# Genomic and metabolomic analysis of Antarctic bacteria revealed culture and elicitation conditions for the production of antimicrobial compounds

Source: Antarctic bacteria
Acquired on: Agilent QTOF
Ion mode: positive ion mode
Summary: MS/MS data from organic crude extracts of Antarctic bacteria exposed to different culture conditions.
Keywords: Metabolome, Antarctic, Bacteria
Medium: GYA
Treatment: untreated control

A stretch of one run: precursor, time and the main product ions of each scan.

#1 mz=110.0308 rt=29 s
pic 54.023 intensité 100 / pic 82.018 intensité 26 / pic 55.019 intensité 11 / pic 83.017 intensité 7 / pic 70.053 intensité 6

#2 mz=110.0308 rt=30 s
pic 54.023 intensité 100 / pic 55.022 intensité 21 / pic 83.047 intensité 18 / pic 82.015 intensité 14 / pic 70.056 intensité 11 / pic 94.016 intensité 10 / pic 93.035 intensité 9 / pic 95.046 intensité 8 / pic 92.033 intensité 8 / pic 82.027 intensité 8 / pic 69.037 intensité 7 / pic 84.050 intensité 7 / pic 77.024 intensité 7 / pic 67.039 intensité 7 / pic 55.923 intensité 6 / pic 66.021 intensité 6 / pic 66.033 intensité 6 / pic 56.006 intensité 5 / pic 56.043 intensité 5 / pic 78.020 intensité 5 / pic 65.025 intensité 4 / pic 70.014 intensité 4

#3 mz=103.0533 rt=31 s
pic 77.026 intensité 100 / pic 78.028 intensité 14 / pic 79.028 intensité 12 / pic 79.012 intensité 5 / pic 53.026 intensité 5

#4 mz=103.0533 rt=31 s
pic 77.025 intensité 100 / pic 51.011 intensité 73 / pic 79.028 intensité 38 / pic 78.024 intensité 8 / pic 52.019 intensité 7 / pic 53.028 intensité 7 / pic 80.036 intensité 5

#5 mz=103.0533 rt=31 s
pic 51.012 intensité 100 / pic 52.019 intensité 31 / pic 50.004 intensité 22 / pic 77.025 intensité 9 / pic 78.019 intensité 5 / pic 53.027 intensité 4

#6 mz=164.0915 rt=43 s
pic 120.033 intensité 100 / pic 93.023 intensité 75 / pic 121.039 intensité 57 / pic 79.047 intensité 55 / pic 71.050 intensité 54 / pic 118.951 intensité 49 / pic 82.045 intensité 49 / pic 162.069 intensité 47 / pic 121.022 intensité 39 / pic 146.068 intensité 37 / pic 137.072 intensité 35 / pic 147.082 intensité 34 / pic 70.056 intensité 33 / pic 72.930 intensité 33 / pic 149.061 intensité 26 / pic 106.938 intensité 25 / pic 108.049 intensité 25 / pic 69.038 intensité 24 / pic 108.028 intensité 24 / pic 122.048 intensité 22 / pic 97.047 intensité 19 / pic 79.008 intensité 13

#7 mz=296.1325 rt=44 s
pic 164.084 intensité 100 / pic 165.089 intensité 9 / pic 237.058 intensité 6 / pic 267.009 intensité 5 / pic 249.039 intensité 5

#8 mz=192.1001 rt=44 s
pic 161.970 intensité 100 / pic 70.056 intensité 74 / pic 147.050 intensité 71 / pic 146.056 intensité 70 / pic 162.957 intensité 63 / pic 135.083 intensité 54 / pic 108.035 intensité 49 / pic 176.057 intensité 43 / pic 152.059 intensité 37 / pic 138.082 intensité 36 / pic 177.093 intensité 36 / pic 165.040 intensité 32 / pic 59.061 intensité 32 / pic 120.076 intensité 23 / pic 81.028 intensité 23 / pic 164.101 intensité 21 / pic 98.048 intensité 20 / pic 122.059 intensité 20 / pic 147.021 intensité 16 / pic 174.085 intensité 15

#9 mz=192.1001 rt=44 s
pic 125.063 intensité 100 / pic 69.048 intensité 99 / pic 110.046 intensité 97 / pic 123.057 intensité 84 / pic 83.941 intensité 82 / pic 134.046 intensité 71 / pic 176.098 intensité 67 / pic 135.084 intensité 63 / pic 121.076 intensité 58 / pic 131.063 intensité 58 / pic 129.063 intensité 56 / pic 176.057 intensité 55 / pic 59.063 intensité 54 / pic 139.046 intensité 54 / pic 96.032 intensité 52 / pic 119.073 intensité 51 / pic 175.088 intensité 49 / pic 147.070 intensité 49 / pic 98.048 intensité 48 / pic 163.086 intensité 48 / pic 141.064 intensité 46 / pic 164.055 intensité 44

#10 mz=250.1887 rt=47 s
pic 112.058 intensité 100 / pic 120.062 intensité 52 / pic 70.050 intensité 42 / pic 113.062 intensité 10 / pic 148.096 intensité 7 / pic 71.052 intensité 5 / pic 72.028 intensité 4 / pic 93.054 intensité 4

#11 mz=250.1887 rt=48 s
pic 70.050 intensité 100 / pic 120.063 intensité 34 / pic 94.049 intensité 30 / pic 78.018 intensité 11 / pic 72.064 intensité 10 / pic 77.023 intensité 5 / pic 95.049 intensité 4 / pic 121.069 intensité 4

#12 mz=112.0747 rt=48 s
pic 70.050 intensité 100 / pic 63.007 intensité 32 / pic 57.920 intensité 20 / pic 71.053 intensité 10 / pic 56.962 intensité 9 / pic 68.033 intensité 7 / pic 67.997 intensité 6 / pic 56.033 intensité 5
